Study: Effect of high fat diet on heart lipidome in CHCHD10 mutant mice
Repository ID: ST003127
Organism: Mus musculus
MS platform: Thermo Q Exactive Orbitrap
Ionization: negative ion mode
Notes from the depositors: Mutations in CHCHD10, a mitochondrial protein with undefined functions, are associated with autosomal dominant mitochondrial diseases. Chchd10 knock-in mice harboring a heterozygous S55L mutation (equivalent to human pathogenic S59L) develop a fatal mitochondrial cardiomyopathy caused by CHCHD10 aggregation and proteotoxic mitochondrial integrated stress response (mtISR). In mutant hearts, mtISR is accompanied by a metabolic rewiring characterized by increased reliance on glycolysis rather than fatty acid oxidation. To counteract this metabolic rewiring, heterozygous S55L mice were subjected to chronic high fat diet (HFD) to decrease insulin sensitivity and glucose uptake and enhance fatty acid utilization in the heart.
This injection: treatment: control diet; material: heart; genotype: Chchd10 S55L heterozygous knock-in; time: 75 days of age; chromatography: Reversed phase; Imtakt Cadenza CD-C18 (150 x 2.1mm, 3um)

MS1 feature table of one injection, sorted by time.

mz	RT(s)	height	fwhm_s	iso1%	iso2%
923.6219	1150	2.0e5	7	-	-
922.6178	1150	2.0e5	13	-	-
1503.1144	1150	1.9e5	11	-	-
744.0764	1150	1.8e5	10	-	-
882.5843	1150	1.6e5	6	-	-
1462.1264	1152	3.0e5	6	88	-
1548.0969	1152	2.7e5	8	131	-
929.4750	1152	2.3e5	13	81	-
567.5099	1152	1.7e5	8	-	-
1546.1080	1152	8.3e4	8	-	-
235.8666	1152	8.3e4	8	-	-
1540.0716	1153	4.7e5	9	84	-
1586.1507	1153	3.2e5	9	78	-
1259.7510	1153	3.1e5	7	59	-
742.0227	1153	3.1e5	5	-	-
742.6488	1153	3.0e5	10	-	-
1558.9198	1153	2.2e5	10	80	-
840.5123	1153	2.1e5	10	-	-
1288.0556	1153	1.5e5	6	-	-
235.8720	1153	7.7e4	9	-	-
1312.0551	1154	6.3e5	7	90	27
840.5757	1154	5.7e5	11	44	-
712.5286	1154	3.5e5	10	37	-
762.5425	1154	2.6e5	11	65	-
695.9945	1154	1.8e5	33	-	-
312.1717	1154	1.5e5	10	-	-
279.2326	1154	1.3e5	8	-	-
696.4867	1154	1.2e5	7	-	-
210.3871	1154	5.2e4	7	-	-
818.5322	1155	5.9e5	11	55	-
1560.1330	1155	2.6e5	9	88	82
775.1172	1155	1.9e5	8	-	-
904.5044	1155	1.8e5	9	-	-
1566.0863	1155	1.6e5	10	104	-
473.2825	1155	1.6e5	32	-	-
1566.9696	1155	1.1e5	7	-	-
1584.1325	1155	1.1e5	7	-	-
837.5396	1156	3.9e5	13	-	-
297.1527	1156	1.6e5	24	-	-
1588.1576	1156	1.2e5	13	-	-
755.5442	1156	1.0e5	6	-	-
1572.0758	1156	9.9e4	6	-	-
221.1543	1157	1.1e5	8	-	-
309.1707	1157	9.3e4	13	-	-
844.5421	1158	4.2e5	14	-	-
859.5215	1158	2.6e5	15	-	-
910.5223	1158	1.5e5	6	-	-
807.5906	1158	1.5e5	10	-	-
1237.8123	1158	1.3e5	6	-	-
816.6114	1160	5.0e5	7	72	-
866.5889	1160	3.8e5	26	40	-
866.6292	1160	3.4e5	9	68	-
915.6000	1160	2.7e5	9	70	-
822.6036	1160	1.8e5	12	-	-
764.5246	1160	1.2e5	8	-	-
1575.1544	1160	1.1e5	5	84	-
592.5296	1160	1.0e5	9	-	-
922.5803	1160	9.2e4	13	-	-
650.9509	1160	9.2e4	7	-	-
723.5141	1160	8.9e4	8	-	-
633.8850	1160	7.2e4	12	-	-
912.5937	1161	3.1e5	6	38	-
676.5130	1161	2.7e5	8	50	-
861.5981	1161	2.0e5	7	59	-
927.6175	1161	1.5e5	6	-	-
1133.7045	1161	1.3e5	6	-	-
834.5777	1161	1.1e5	7	-	-
701.5113	1161	8.8e4	16	-	-
340.2031	1161	8.6e4	24	-	-
871.5868	1161	6.4e4	6	-	-
899.6158	1162	3.7e5	7	48	-
562.5195	1162	2.0e5	10	44	-
823.6063	1162	1.7e5	5	-	-
926.6096	1162	1.5e5	20	-	-
886.5548	1162	1.4e5	9	-	-
718.5325	1162	1.0e5	8	-	-
895.6280	1162	8.5e4	7	-	-
801.6098	1162	8.4e4	16	-	-
1536.0995	1163	6.2e5	12	88	-
1568.1027	1163	4.8e5	9	121	-
802.5755	1163	3.3e5	21	-	-
231.9315	1163	3.1e5	30	-	-
874.6026	1163	2.0e5	14	-	-
904.6086	1163	1.3e5	10	-	-
828.5752	1163	9.7e4	18	-	-
1265.8104	1164	4.6e5	12	84	40
924.5961	1164	4.3e5	15	44	-
1578.1493	1164	3.2e5	10	87	-
1592.1668	1164	2.5e5	8	70	-
846.5766	1164	1.9e5	14	-	-
1356.0834	1164	1.4e5	7	101	-
876.5174	1165	3.0e5	12	-	-
928.5324	1165	2.2e5	12	-	-
850.5118	1165	1.1e5	12	-	-
979.4877	1167	1.6e5	12	67	-
890.5322	1167	1.4e5	12	58	-
940.4861	1167	1.3e5	9	-	-
762.5442	1168	5.4e5	12	50	-
1560.0997	1168	3.8e5	12	114	-
1580.1622	1168	3.7e5	29	-	-
